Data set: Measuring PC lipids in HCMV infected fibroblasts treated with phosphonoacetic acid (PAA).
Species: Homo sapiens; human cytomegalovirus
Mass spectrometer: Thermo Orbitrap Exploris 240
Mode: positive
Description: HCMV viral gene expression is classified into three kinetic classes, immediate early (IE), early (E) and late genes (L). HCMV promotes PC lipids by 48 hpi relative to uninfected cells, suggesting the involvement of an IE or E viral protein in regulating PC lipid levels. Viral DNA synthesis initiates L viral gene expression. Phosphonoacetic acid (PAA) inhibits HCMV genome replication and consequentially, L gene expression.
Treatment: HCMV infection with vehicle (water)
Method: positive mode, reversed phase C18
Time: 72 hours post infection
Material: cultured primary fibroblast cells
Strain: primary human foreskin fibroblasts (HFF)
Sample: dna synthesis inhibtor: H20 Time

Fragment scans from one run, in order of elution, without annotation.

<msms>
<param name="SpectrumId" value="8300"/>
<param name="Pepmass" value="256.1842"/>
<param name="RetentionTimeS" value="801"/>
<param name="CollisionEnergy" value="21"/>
<mzs>256.1841 194.0093 125.1075 88.0756</mzs>
<intensities>999 49 7 6</intensities>
</msms>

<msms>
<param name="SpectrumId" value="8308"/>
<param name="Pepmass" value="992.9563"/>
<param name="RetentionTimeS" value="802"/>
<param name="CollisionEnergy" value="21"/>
<mzs>992.9600 841.7220 658.5627 526.6432 266.1030 203.9627</mzs>
<intensities>999 116 113 127 118 98</intensities>
</msms>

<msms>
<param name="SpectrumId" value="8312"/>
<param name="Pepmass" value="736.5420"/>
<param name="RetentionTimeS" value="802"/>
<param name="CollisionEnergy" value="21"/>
<mzs>736.5431 711.3019 663.4540 637.7997 607.3900 551.3281 548.7141 495.2675 477.0517 315.7681 254.9337 175.1753 150.0389 140.0030</mzs>
<intensities>999 33 152 31 156 75 32 47 30 30 33 28 31 28</intensities>
</msms>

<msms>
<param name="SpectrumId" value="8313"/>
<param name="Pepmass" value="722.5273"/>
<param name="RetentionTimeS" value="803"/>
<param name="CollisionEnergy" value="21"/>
<mzs>722.5266 663.4546 607.3904 551.3284 495.2663 429.0063 271.8553 238.9353 153.1985 117.0345 109.9774</mzs>
<intensities>999 336 350 242 103 25 26 27 25 28 26</intensities>
</msms>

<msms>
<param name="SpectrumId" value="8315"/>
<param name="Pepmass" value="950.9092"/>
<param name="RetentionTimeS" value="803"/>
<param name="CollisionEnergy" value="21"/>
<mzs>950.9130 859.2916 401.2975 321.7896 286.7449 240.8591 118.9359</mzs>
<intensities>999 104 109 107 135 108 122</intensities>
</msms>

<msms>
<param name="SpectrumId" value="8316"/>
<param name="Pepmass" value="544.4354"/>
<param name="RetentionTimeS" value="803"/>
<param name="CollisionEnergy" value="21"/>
<mzs>541.6290 350.0217 248.8980 244.1588 186.1610 158.9642</mzs>
<intensities>759 966 791 833 859 999</intensities>
</msms>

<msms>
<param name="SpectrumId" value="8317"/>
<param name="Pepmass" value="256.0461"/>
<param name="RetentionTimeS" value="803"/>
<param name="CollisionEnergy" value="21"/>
<mzs>256.0460 194.0092 125.1074</mzs>
<intensities>999 605 126</intensities>
</msms>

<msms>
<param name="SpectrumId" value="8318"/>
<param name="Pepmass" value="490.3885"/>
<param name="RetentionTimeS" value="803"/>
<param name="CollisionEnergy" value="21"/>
<mzs>457.2990 354.8963 316.0414 238.2755 187.0205 137.0146 100.1121 64.9772</mzs>
<intensities>246 317 239 244 266 243 999 273</intensities>
</msms>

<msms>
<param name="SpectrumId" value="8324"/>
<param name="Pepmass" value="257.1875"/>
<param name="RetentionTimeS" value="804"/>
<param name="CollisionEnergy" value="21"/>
<mzs>257.1874 196.0044 195.0126 194.0094 156.1239 74.9906</mzs>
<intensities>999 12 15 11 10 10</intensities>
</msms>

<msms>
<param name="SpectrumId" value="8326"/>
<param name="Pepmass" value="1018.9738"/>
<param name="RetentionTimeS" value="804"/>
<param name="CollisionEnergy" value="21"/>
<mzs>1018.9715 996.2498 917.2821 802.4554 771.1015 431.8691 209.1125 141.1134</mzs>
<intensities>999 91 75 76 80 84 76 69</intensities>
</msms>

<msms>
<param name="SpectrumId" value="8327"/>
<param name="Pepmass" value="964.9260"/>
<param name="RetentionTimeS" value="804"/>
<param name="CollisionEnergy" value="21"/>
<mzs>964.9243 822.5840 387.1602 240.2172 178.8411 153.8090 109.9009 102.1278</mzs>
<intensities>999 290 280 273 260 236 312 389</intensities>
</msms>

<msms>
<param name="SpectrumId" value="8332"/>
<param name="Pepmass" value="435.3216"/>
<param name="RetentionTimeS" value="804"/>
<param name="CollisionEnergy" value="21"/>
<mzs>435.3261 304.1852 219.0200 218.8195 213.7478 78.9862 66.9413 55.0660</mzs>
<intensities>999 320 348 292 322 329 321 351</intensities>
</msms>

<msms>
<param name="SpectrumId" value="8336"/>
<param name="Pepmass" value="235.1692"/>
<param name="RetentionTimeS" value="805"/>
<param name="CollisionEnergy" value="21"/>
<mzs>235.1692 179.1064 118.1224 108.0082 99.8825 50.9906</mzs>
<intensities>999 18 18 11 12 12</intensities>
</msms>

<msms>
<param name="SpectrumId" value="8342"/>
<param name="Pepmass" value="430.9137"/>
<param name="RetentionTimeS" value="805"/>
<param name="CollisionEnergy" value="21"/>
<mzs>430.9144 158.9640 135.0592 105.1424 103.8877 98.1015 76.8816 64.9775 62.0232 60.0809</mzs>
<intensities>163 999 26 25 24 24 26 101 25 63</intensities>
</msms>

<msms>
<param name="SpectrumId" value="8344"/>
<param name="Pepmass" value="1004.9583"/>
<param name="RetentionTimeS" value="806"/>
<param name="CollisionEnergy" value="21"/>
<mzs>1004.9577 873.2955 838.4355 691.6747 633.8159 406.2686 350.9249 168.8830</mzs>
<intensities>999 78 85 83 75 88 80 92</intensities>
</msms>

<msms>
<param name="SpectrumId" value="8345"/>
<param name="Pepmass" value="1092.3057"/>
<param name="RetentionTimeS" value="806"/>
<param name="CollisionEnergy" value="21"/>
<mzs>1092.3071 701.4088 503.1078 429.0887 371.1017 359.0290 356.0710 355.0704 341.0183 308.1080 299.0620 297.0833 295.1031 281.0515 239.0948 225.0431 223.0645 221.0850</mzs>
<intensities>999 102 79 257 135 204 219 582 111 72 356 72 110 273 179 153 85 294</intensities>
</msms>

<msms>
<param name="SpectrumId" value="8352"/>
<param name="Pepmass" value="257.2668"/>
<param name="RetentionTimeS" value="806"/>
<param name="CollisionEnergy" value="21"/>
<mzs>257.2668 202.0900 196.0052 195.0126 100.0924 94.8877</mzs>
<intensities>999 13 13 23 7 8</intensities>
</msms>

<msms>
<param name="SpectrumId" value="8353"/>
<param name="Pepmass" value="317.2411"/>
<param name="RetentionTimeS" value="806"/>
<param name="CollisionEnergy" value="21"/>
<mzs>102.1278 64.0689</mzs>
<intensities>999 107</intensities>
</msms>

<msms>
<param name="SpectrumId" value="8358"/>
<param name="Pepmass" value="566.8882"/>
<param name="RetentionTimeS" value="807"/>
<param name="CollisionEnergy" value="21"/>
<mzs>461.4130 328.3390 327.3370 311.3141 310.3301 310.3095 300.3101 283.2832 282.2976 282.2793 281.2954 230.8192 197.9723 187.9627 158.9639 121.0637 73.9351</mzs>
<intensities>348 535 464 836 579 633 765 919 412 589 470 349 349 339 999 315 382</intensities>
</msms>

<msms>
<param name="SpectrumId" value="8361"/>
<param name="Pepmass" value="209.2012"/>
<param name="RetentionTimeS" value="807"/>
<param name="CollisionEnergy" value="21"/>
<mzs>209.2009 167.0336 149.0232</mzs>
<intensities>999 8 44</intensities>
</msms>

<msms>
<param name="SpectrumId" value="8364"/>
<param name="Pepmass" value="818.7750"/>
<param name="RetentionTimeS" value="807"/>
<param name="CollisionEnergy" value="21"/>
<mzs>818.7724 542.6763 293.7661 170.8808 156.1749 156.1382 138.8262 104.9912</mzs>
<intensities>999 387 335 330 821 718 318 320</intensities>
</msms>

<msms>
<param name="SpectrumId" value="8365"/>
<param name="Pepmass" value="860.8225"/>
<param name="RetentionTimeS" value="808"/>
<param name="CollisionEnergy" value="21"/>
<mzs>860.8285 634.1215 587.5939 578.6425 521.9463 481.8145 430.7186 226.2031 102.1277</mzs>
<intensities>79 40 37 35 36 42 36 33 999</intensities>
</msms>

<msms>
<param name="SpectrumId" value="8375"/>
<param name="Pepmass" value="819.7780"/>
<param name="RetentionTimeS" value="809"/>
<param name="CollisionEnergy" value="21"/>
<mzs>819.7794 483.2805 470.0721 464.7237 370.1886 265.3235 231.9510 156.1751</mzs>
<intensities>999 192 185 189 209 165 189 355</intensities>
</msms>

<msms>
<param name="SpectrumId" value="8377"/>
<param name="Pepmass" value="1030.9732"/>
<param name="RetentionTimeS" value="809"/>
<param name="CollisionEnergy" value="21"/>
<mzs>1030.9724 1027.4254 928.6443 823.2766 656.4902 504.2940 255.8257 240.1209 154.9944 122.1578</mzs>
<intensities>999 75 75 62 63 69 69 72 66 55</intensities>
</msms>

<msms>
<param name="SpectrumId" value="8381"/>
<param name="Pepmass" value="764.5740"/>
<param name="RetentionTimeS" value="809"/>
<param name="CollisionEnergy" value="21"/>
<mzs>764.5739 102.1276</mzs>
<intensities>353 999</intensities>
</msms>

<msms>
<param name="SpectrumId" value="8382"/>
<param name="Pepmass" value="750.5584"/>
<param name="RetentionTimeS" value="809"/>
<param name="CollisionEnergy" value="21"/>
<mzs>750.5582 88.1120</mzs>
<intensities>533 999</intensities>
</msms>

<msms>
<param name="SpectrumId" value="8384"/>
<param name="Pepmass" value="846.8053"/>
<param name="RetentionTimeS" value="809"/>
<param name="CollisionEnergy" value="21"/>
<mzs>846.8100 554.6457 553.6748 455.7936 369.9183 184.1588</mzs>
<intensities>999 448 451 465 412 411</intensities>
</msms>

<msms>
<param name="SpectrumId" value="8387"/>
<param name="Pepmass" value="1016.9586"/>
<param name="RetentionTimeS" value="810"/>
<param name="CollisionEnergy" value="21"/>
<mzs>1016.9618 808.5073 754.6168 606.0292 183.9080 128.9600 111.8541</mzs>
<intensities>999 63 58 59 68 48 60</intensities>
</msms>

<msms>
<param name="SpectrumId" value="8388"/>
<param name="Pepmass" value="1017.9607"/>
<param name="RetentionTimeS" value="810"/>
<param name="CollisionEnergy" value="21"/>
<mzs>1017.9626 927.1688 712.5665 539.5286 480.0810 397.3279 328.9618 230.1425 153.8321 112.1152</mzs>
<intensities>999 88 76 85 74 68 75 77 99 65</intensities>
</msms>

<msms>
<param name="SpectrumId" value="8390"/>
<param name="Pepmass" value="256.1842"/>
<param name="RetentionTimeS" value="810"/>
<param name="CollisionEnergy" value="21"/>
<mzs>256.1840 194.0092 125.1072 88.0757</mzs>
<intensities>999 45 7 6</intensities>
</msms>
